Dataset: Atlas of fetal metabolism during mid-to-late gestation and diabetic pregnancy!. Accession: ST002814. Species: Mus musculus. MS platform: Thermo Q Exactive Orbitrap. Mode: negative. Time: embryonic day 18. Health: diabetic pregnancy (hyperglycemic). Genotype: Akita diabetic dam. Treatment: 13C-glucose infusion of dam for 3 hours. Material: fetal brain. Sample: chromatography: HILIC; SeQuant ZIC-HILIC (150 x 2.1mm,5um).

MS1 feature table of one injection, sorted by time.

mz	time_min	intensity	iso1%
307.095	9.94	5.0e4	-
75.771	9.94	4.8e4	-
459.063	9.94	4.7e4	-
341.028	9.94	4.4e4	-
426.509	9.94	3.9e4	-
514.168	9.94	3.6e4	-
156.028	9.94	3.3e4	-
445.022	9.94	3.2e4	-
445.007	9.94	3.0e4	-
401.080	9.94	3.0e4	-
155.044	9.94	2.9e4	-
341.037	9.94	2.8e4	-
509.087	9.94	2.5e4	-
521.016	9.94	2.2e4	-
408.087	9.94	2.0e4	-
226.034	9.94	1.9e4	-
505.074	9.94	1.6e4	-
168.979	10.00	1.3e5	-
347.046	10.00	7.9e4	-
325.051	10.00	4.1e4	-
330.021	10.00	3.1e4	-
263.040	10.00	1.7e4	-
593.155	10.05	5.8e4	-
94.991	10.05	4.2e4	-
338.064	10.05	2.9e4	-
211.995	10.05	2.9e4	-
303.009	10.05	2.5e4	-
381.059	10.05	1.7e4	-
195.006	10.05	1.7e4	-
361.148	10.05	1.3e4	-
298.023	10.10	5.0e4	-
259.012	10.10	4.8e4	-
303.220	10.10	4.5e4	-
611.182	10.10	3.9e4	-
937.212	10.10	3.4e4	-
915.231	10.10	3.4e4	-
387.043	10.10	1.8e4	-
113.059	10.10	1.8e4	-
142.086	10.10	1.4e4	-
113.034	10.10	1.2e4	-
271.056	10.16	1.3e5	-
667.061	10.16	1.1e5	45
306.065	10.16	1.0e5	-
569.548	10.16	8.0e4	64
655.107	10.16	7.6e4	27
306.572	10.16	4.6e4	-
380.013	10.16	3.6e4	-
166.050	10.16	3.4e4	-
580.538	10.16	3.3e4	67
333.027	10.16	2.9e4	-
618.536	10.16	2.3e4	-
629.527	10.16	1.9e4	-
152.787	10.16	1.9e4	-
329.026	10.16	1.9e4	-
246.960	10.16	1.5e4	-
829.071	10.16	1.4e4	-
203.054	10.16	1.2e4	-
129.998	10.16	1.2e4	-
844.209	10.16	1.1e4	-
143.011	10.16	9.7e3	-
731.099	10.21	9.6e4	32
254.980	10.21	8.1e4	-
182.955	10.21	6.9e4	-
649.092	10.21	5.2e4	40
318.092	10.21	4.0e4	-
393.077	10.21	3.6e4	-
822.229	10.21	3.5e4	41
753.080	10.21	3.0e4	-
140.070	10.21	2.7e4	-
319.077	10.21	2.0e4	-
70.348	10.21	1.9e4	-
200.985	10.21	1.4e4	-
254.248	10.21	1.4e4	-
188.091	10.21	1.4e4	-
682.108	10.21	1.4e4	-
671.074	10.21	1.4e4	-
304.059	10.21	1.3e4	-
203.042	10.21	1.3e4	-
173.044	10.21	1.2e4	-
251.164	10.21	1.0e4	-
588.072	10.26	1.8e5	20
175.997	10.26	1.6e5	-
744.080	10.26	9.7e4	32
371.536	10.26	7.2e4	-
275.087	10.26	5.6e4	-
210.971	10.26	5.2e4	-
374.984	10.26	3.3e4	-
293.533	10.26	2.9e4	-
184.060	10.26	2.3e4	-
116.981	10.26	2.2e4	-
210.032	10.26	2.1e4	-
209.974	10.26	1.6e4	-
123.900	10.26	1.6e4	-
150.969	10.26	1.5e4	-
248.022	10.26	1.4e4	-
308.081	10.26	1.4e4	-
114.956	10.26	1.2e4	-
213.184	10.26	1.0e4	-
610.110	10.32	8.0e4	-
351.055	10.32	6.1e4	-
182.937	10.32	5.3e4	-
201.134	10.32	5.1e4	-
94.991	10.32	4.5e4	-
356.385	10.32	4.5e4	-
300.038	10.32	4.1e4	-
714.240	10.32	4.0e4	-
182.979	10.32	3.2e4	-
262.952	10.32	3.1e4	-
186.964	10.32	2.8e4	-
288.948	10.32	2.6e4	-
182.944	10.32	2.3e4	-
267.037	10.32	2.1e4	-
304.551	10.32	2.0e4	-
223.008	10.32	1.6e4	-
471.064	10.32	1.5e4	-
184.988	10.32	1.4e4	-
312.006	10.32	1.2e4	-
247.056	10.38	2.0e5	11
246.061	10.38	1.3e5	-
244.951	10.38	7.3e4	-
168.962	10.38	4.8e4	-
313.003	10.38	4.4e4	-
365.034	10.38	4.1e4	-
247.961	10.38	2.4e4	-
226.940	10.38	2.0e4	-
274.056	10.38	1.9e4	-
465.980	10.38	1.7e4	-
390.979	10.38	1.6e4	-
189.039	10.38	1.2e4	-
169.983	10.43	1.2e5	-
401.048	10.43	1.1e5	13
344.027	10.43	1.0e5	-
395.086	10.43	5.6e4	-
404.041	10.43	4.8e4	-
229.045	10.43	4.1e4	-
136.938	10.43	3.8e4	-
232.882	10.43	2.8e4	-
96.962	10.43	2.4e4	-
228.050	10.43	2.1e4	-
254.911	10.43	1.4e4	-
94.969	10.43	9.1e3	-
196.922	10.49	1.4e5	-
288.986	10.49	1.2e5	-
308.046	10.49	8.5e4	-
252.913	10.49	8.5e4	-
282.952	10.49	8.3e4	-
216.917	10.49	8.1e4	-
267.951	10.49	7.9e4	-
158.933	10.49	7.4e4	-
348.901	10.49	4.5e4	-
306.996	10.49	3.6e4	-
96.948	10.49	3.5e4	-
152.916	10.49	3.4e4	-
254.990	10.49	3.1e4	-
238.899	10.49	3.0e4	-
97.958	10.49	3.0e4	-
272.913	10.49	3.0e4	-
285.962	10.49	3.0e4	-
196.931	10.49	2.9e4	-
254.903	10.49	2.8e4	-
186.952	10.49	2.7e4	-
271.924	10.49	2.4e4	-
224.905	10.49	2.3e4	-
339.025	10.49	2.3e4	-
330.028	10.49	2.0e4	-
134.914	10.49	1.8e4	-
136.951	10.49	1.7e4	-
361.007	10.49	1.1e4	-
182.954	10.55	6.8e4	-
94.991	10.55	5.0e4	-
336.014	10.55	2.7e4	-
96.955	10.55	2.7e4	-
276.019	10.55	2.6e4	-
273.000	10.55	2.4e4	-
277.023	10.55	2.2e4	-
180.951	10.55	1.9e4	-
278.026	10.55	1.5e4	-
182.990	10.61	5.8e4	-
275.016	10.61	5.5e4	-
493.943	10.67	1.0e5	36
526.907	10.67	9.8e4	26
252.959	10.67	6.9e4	-
520.904	10.67	5.9e4	-
290.992	10.67	5.3e4	-
183.028	10.67	4.7e4	-
289.989	10.67	4.4e4	-
265.466	10.67	4.1e4	-
522.938	10.67	3.7e4	-
240.975	10.67	3.4e4	-
487.975	10.67	3.3e4	-
624.885	10.67	2.8e4	-
586.057	10.67	2.7e4	-
300.949	10.67	2.6e4	-
291.996	10.67	2.4e4	-
542.927	10.67	2.4e4	-
505.456	10.67	2.3e4	-
158.923	10.67	2.1e4	-
553.918	10.67	2.1e4	-
290.966	10.67	1.9e4	-
362.049	10.67	1.9e4	-
